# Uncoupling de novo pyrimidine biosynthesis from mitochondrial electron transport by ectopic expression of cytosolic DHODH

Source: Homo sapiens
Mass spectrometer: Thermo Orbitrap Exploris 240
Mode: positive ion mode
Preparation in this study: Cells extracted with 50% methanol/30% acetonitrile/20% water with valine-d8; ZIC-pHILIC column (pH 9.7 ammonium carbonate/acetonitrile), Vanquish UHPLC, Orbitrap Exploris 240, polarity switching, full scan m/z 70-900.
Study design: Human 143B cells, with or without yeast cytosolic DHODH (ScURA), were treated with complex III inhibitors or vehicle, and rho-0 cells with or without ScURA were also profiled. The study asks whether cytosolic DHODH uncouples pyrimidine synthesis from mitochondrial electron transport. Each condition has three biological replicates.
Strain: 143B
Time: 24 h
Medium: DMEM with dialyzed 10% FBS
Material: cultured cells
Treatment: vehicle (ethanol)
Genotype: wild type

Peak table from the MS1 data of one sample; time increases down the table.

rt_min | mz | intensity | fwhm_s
10.67 | 788.811 | 1.4e5 | 11
10.67 | 739.824 | 1.3e5 | 30
10.67 | 845.155 | 1.2e5 | 24
10.67 | 789.079 | 1.1e5 | 30
10.67 | 258.110 | 9.2e4 | 17
10.67 | 897.301 | 8.7e4 | 14
10.67 | 721.945 | 8.0e4 | 21
10.67 | 789.144 | 7.7e4 | 6
10.67 | 817.229 | 6.9e4 | 11
10.67 | 152.056 | 6.8e4 | 10
10.68 | 196.118 | 9.4e5 | 21
10.68 | 142.948 | 4.7e5 | 4
10.68 | 775.570 | 2.0e5 | 5
10.68 | 739.636 | 1.7e5 | 20
10.68 | 148.060 | 1.6e5 | 4
10.68 | 739.949 | 7.8e4 | 15
10.70 | 739.762 | 1.2e5 | 8
10.70 | 882.593 | 9.0e4 | 16
10.70 | 788.677 | 6.9e4 | 10
10.71 | 833.280 | 1.0e5 | 17
10.71 | 778.988 | 7.4e4 | 15
10.73 | 777.032 | 2.0e5 | 4
10.73 | 744.771 | 8.4e4 | 8
10.75 | 777.341 | 9.6e4 | 59
10.76 | 744.680 | 8.9e4 | 4
10.76 | 824.020 | 7.0e4 | 6
10.78 | 138.068 | 1.1e5 | 45
10.78 | 883.023 | 8.7e4 | 8
10.79 | 777.264 | 1.3e5 | 20
10.79 | 769.425 | 7.6e4 | 16
10.81 | 788.744 | 1.1e5 | 10
10.81 | 897.147 | 1.0e5 | 14
10.81 | 779.974 | 8.5e4 | 11
10.82 | 137.068 | 1.2e5 | 7
10.82 | 882.592 | 9.7e4 | 7
10.84 | 158.986 | 8.9e4 | 242
10.84 | 420.970 | 7.0e4 | 21
10.87 | 115.964 | 1.3e5 | 207
10.89 | 236.957 | 1.0e5 | 29
10.90 | 833.209 | 9.7e4 | 16
10.90 | 382.866 | 7.8e4 | 7
10.90 | 788.677 | 7.0e4 | 7
10.92 | 845.226 | 1.1e5 | 8
10.92 | 724.066 | 7.5e4 | 8
10.95 | 845.011 | 8.5e4 | 10
10.95 | 779.337 | 7.5e4 | 16
10.96 | 216.632 | 8.2e4 | 11
10.98 | 128.954 | 1.1e5 | 26
10.98 | 137.075 | 7.4e4 | 14
11.00 | 262.907 | 3.1e5 | 20
11.00 | 164.930 | 2.3e5 | 26
11.00 | 186.912 | 6.9e4 | 20
11.01 | 831.102 | 7.5e4 | 7
11.03 | 830.700 | 8.4e4 | 7
11.04 | 318.912 | 1.1e5 | 26
11.04 | 830.902 | 9.4e4 | 13
11.04 | 777.418 | 7.6e4 | 11
11.07 | 176.971 | 1.0e6 | 23
11.07 | 247.185 | 1.7e5 | 15
11.07 | 775.211 | 7.5e4 | 9
11.09 | 240.144 | 1.7e5 | 222
11.09 | 340.894 | 1.5e5 | 24
11.09 | 255.098 | 8.5e4 | 22
11.09 | 823.887 | 7.8e4 | 16
11.11 | 834.843 | 7.9e4 | 8
11.14 | 777.033 | 1.3e5 | 5
11.15 | 723.799 | 9.4e4 | 7
11.17 | 464.018 | 1.4e5 | 9
11.17 | 778.262 | 1.2e5 | 7
11.17 | 778.481 | 1.1e5 | 7
11.17 | 882.735 | 1.1e5 | 9
11.17 | 788.878 | 9.4e4 | 24
11.18 | 842.119 | 1.2e5 | 21
11.18 | 895.101 | 1.1e5 | 10
11.20 | 425.140 | 1.3e5 | 7
11.20 | 388.023 | 7.8e4 | 8
11.21 | 366.041 | 3.2e5 | 10
11.21 | 360.033 | 3.0e5 | 8
11.21 | 520.023 | 2.4e5 | 10
11.21 | 882.807 | 1.6e5 | 10
11.21 | 286.056 | 1.2e5 | 9
11.21 | 777.264 | 1.1e5 | 9
11.21 | 852.477 | 9.9e4 | 8
11.21 | 714.978 | 9.7e4 | 12
11.21 | 739.511 | 8.7e4 | 15
11.21 | 778.393 | 8.3e4 | 11
11.21 | 845.226 | 7.8e4 | 15
11.21 | 365.106 | 6.8e4 | 68
11.21 | 746.044 | 6.8e4 | 13
11.23 | 304.066 | 4.8e5 | 9
11.23 | 665.129 | 3.3e5 | 7
11.23 | 542.005 | 1.9e5 | 11
11.23 | 555.147 | 1.8e5 | 8
11.23 | 276.071 | 1.2e5 | 9
11.23 | 258.061 | 8.9e4 | 7
11.23 | 833.065 | 8.5e4 | 16
11.23 | 660.174 | 7.0e4 | 5
11.25 | 101.079 | 1.8e5 | 383
11.25 | 644.147 | 1.5e5 | 8
11.25 | 257.153 | 1.3e5 | 38
